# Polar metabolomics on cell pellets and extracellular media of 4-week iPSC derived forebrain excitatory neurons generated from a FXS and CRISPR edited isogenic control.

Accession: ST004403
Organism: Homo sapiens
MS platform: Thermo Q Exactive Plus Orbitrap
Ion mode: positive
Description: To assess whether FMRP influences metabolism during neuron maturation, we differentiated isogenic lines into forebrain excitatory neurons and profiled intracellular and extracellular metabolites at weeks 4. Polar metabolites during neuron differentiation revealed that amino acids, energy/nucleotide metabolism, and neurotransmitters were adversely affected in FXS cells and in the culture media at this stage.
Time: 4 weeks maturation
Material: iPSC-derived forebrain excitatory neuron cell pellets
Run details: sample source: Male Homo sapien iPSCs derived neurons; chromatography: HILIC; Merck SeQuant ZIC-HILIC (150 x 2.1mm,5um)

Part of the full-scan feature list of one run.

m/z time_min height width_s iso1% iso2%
114.067 7.78 1.3e7 6 - -
296.066 7.78 4.4e6 21 9 -
154.059 7.78 1.8e6 17 - -
72.056 7.78 8.0e5 9 - -
132.077 7.81 1.8e9 9 5 -
389.179 7.81 9.9e6 14 13 -
263.146 7.81 9.4e6 13 12 -
526.197 7.81 1.2e6 11 - -
353.185 7.81 1.0e6 16 - -
411.161 7.81 8.9e5 13 - -
259.107 7.81 8.5e5 21 - -
283.110 7.81 8.1e5 13 - -
553.169 7.81 8.0e5 13 - -
285.128 7.81 7.9e5 11 - -
133.074 7.83 2.2e7 9 5 -
284.106 7.83 3.0e6 14 - -
87.079 7.83 1.1e6 10 - -
115.050 7.83 7.7e5 14 - -
90.055 7.85 3.5e7 13 4 -
104.107 7.85 1.1e7 16 - -
537.195 7.85 9.9e6 13 17 5
515.213 7.85 8.4e6 13 19 7
132.027 7.85 2.6e6 11 - -
668.265 7.85 1.5e6 11 - -
262.103 7.85 9.5e5 11 - -
646.282 7.85 8.7e5 7 - -
258.110 7.88 3.0e8 20 9 2
114.067 7.88 1.8e7 11 5 -
132.072 7.88 1.5e7 16 - -
132.082 7.88 1.2e7 17 - -
132.092 7.88 2.6e6 9 - -
132.063 7.88 2.3e6 10 - -
184.073 7.88 1.6e6 19 - -
794.297 7.88 1.2e6 10 - -
526.698 7.88 9.1e5 9 - -
542.231 7.88 7.9e5 11 - -
133.080 7.90 8.8e7 9 9 -
104.107 7.90 1.1e7 10 - -
132.087 7.90 4.6e6 10 - -
362.084 7.92 2.5e6 17 19 -
